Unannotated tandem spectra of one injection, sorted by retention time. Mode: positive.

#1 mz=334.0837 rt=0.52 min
158.9735 (114)
176.9841 (70)
252.0301 (79)
270.0417 (889)
288.0522 (999)
289.0556 (75)
293.0576 (965)
294.0607 (91)
311.0681 (283)
334.0844 (70)

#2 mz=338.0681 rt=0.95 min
158.0596 (108)
184.1693 (764)
191.0700 (78)
212.9714 (79)
226.9505 (120)
240.9663 (361)
255.0078 (79)
273.0187 (999)
285.0186 (746)
303.0290 (264)

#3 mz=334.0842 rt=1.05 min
158.9737 (148)
176.9843 (64)
243.0529 (65)
252.0301 (84)
270.0418 (858)
271.0466 (90)
288.0522 (999)
289.0579 (148)
293.0578 (868)
311.0693 (218)

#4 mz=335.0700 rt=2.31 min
151.0725 (182)
158.9737 (172)
225.0203 (147)
270.0417 (821)
271.0467 (151)
288.0522 (999)
289.0575 (184)
293.0576 (874)
294.0399 (166)
311.0687 (243)

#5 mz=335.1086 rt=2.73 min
109.0282 (89)
151.0723 (999)
225.0203 (78)
253.0153 (247)
270.0409 (109)
288.0522 (122)
293.0574 (137)
294.0405 (525)
312.0506 (99)
335.1092 (86)

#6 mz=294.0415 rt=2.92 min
184.9893 (135)
208.0051 (154)
229.0855 (242)
253.0149 (96)
257.0804 (999)
258.0839 (254)
271.0258 (314)
275.0909 (350)
289.0363 (415)
294.0417 (425)

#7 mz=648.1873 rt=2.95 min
364.0591 (112)
379.0461 (230)
380.0513 (48)
404.0898 (47)
408.0489 (259)
409.0560 (93)
422.1013 (61)
449.1138 (43)
450.0959 (999)
451.0992 (139)

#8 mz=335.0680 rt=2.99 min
120.0572 (101)
135.0802 (144)
225.0203 (543)
243.0309 (356)
251.9949 (97)
253.0155 (200)
271.0255 (151)
289.0359 (150)
294.0415 (999)
312.0519 (229)

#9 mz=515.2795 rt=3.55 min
151.0724 (193)
163.0723 (470)
165.0880 (489)
177.0879 (127)
195.0985 (999)
207.0985 (174)
225.1090 (578)
227.1246 (283)
239.1245 (218)
257.1351 (155)

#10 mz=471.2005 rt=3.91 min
135.0801 (100)
159.0800 (97)
161.0957 (189)
174.0671 (423)
175.0748 (127)
219.1011 (563)
275.0903 (90)
427.1729 (177)
453.1893 (263)
471.1969 (999)

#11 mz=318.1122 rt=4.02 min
95.0852 (41)
105.0697 (50)
107.0853 (45)
163.0723 (45)
254.0689 (113)
272.0799 (999)
273.0842 (63)
290.0903 (277)
295.0956 (196)
299.1996 (75)

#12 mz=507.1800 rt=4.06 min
261.1064 (999)
262.1090 (53)
323.1431 (61)
339.0803 (38)
383.1061 (130)
385.1211 (23)
415.1323 (679)
416.1351 (72)
445.1428 (185)
459.1581 (55)

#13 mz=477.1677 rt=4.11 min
163.0723 (344)
217.0804 (437)
221.0416 (89)
249.1065 (276)
293.1326 (473)
415.1325 (999)
416.1351 (112)
417.1484 (85)
447.1584 (607)
458.2243 (266)

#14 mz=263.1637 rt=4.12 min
81.0697 (212)
95.0489 (207)
95.0853 (368)
123.0802 (156)
133.1009 (157)
147.1165 (317)
151.0750 (403)
203.1062 (174)
245.1532 (245)
263.1619 (999)

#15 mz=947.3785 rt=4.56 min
296.0646 (366)
297.0706 (78)
325.0674 (41)
477.1870 (999)
478.1902 (175)
493.1812 (249)
494.1844 (33)

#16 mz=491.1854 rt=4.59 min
163.0723 (516)
177.0880 (49)
209.1141 (57)
239.1246 (270)
293.1327 (999)
294.1353 (75)
296.0648 (146)
337.1586 (49)
417.1851 (106)
491.1839 (647)

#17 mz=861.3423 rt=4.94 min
296.0646 (743)
297.0692 (86)
409.1609 (999)
410.1641 (121)
475.1713 (370)
476.1743 (55)

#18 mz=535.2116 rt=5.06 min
177.0879 (272)
207.0985 (258)
283.1508 (81)
337.1586 (999)
338.1615 (67)
369.1840 (36)
397.1807 (24)
416.1762 (23)
461.2116 (89)
535.2112 (479)

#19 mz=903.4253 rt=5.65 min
299.0880 (990)
300.0914 (89)
463.2077 (999)
464.2109 (170)

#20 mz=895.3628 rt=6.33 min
296.0645 (999)
297.0693 (105)
459.1763 (397)
460.1795 (55)

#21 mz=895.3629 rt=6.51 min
296.0643 (999)
297.0691 (121)
459.1761 (388)
460.1794 (60)

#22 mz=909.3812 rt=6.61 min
69.0698 (40)
275.0906 (126)
276.0941 (45)
296.0646 (999)
297.0698 (139)
310.0802 (28)
459.1765 (193)
460.1797 (26)
473.1920 (230)
474.1958 (39)

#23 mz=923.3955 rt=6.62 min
69.0698 (45)
163.1114 (26)
274.0831 (26)
275.0908 (279)
276.0941 (41)
296.0647 (999)
297.0704 (144)
310.0803 (50)
473.1922 (498)
474.1956 (68)

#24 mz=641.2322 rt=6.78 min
286.1068 (74)
296.0647 (399)
304.1171 (171)
407.0713 (170)
419.1086 (413)
420.1127 (55)
446.0947 (176)
478.1220 (999)
479.1276 (235)
641.2332 (442)

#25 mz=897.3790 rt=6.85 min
275.0907 (81)
296.0646 (999)
297.0692 (239)
325.0674 (36)
459.1765 (289)
460.1799 (84)
461.1917 (295)
462.1954 (40)
623.2947 (79)
897.3773 (134)

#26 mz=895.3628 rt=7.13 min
295.0569 (27)
296.0645 (999)
297.0702 (176)
459.1763 (273)
460.1796 (39)
621.2794 (63)
895.3627 (67)

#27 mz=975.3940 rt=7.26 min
223.0596 (152)
245.0415 (653)
247.0571 (266)
251.0543 (130)
273.0364 (592)
305.0623 (648)
314.0625 (75)
423.1766 (44)
467.1663 (999)
468.1696 (105)

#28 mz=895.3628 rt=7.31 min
295.0570 (28)
296.0646 (999)
297.0704 (180)
459.1765 (247)
460.1796 (35)
621.2794 (71)
895.3625 (99)

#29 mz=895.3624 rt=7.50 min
295.0570 (22)
296.0646 (999)
297.0701 (148)
459.1765 (232)
460.1797 (35)
621.2798 (53)
895.3624 (89)

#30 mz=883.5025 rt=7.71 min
86.0962 (205)
286.1066 (149)
304.1170 (999)
314.1013 (136)
332.1119 (532)
399.1903 (224)
417.2008 (291)
427.1851 (113)
445.1957 (837)
558.2791 (409)

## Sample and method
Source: Alternaria
MS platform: Q Exactive
Preparation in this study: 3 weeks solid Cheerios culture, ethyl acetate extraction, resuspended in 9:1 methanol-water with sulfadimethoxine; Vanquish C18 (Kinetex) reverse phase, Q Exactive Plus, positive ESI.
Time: 3 weeks
Extract: ethyl acetate
Method: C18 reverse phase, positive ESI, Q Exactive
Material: fungal culture extract
Data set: Chemical and Genetic Fungal Diversity
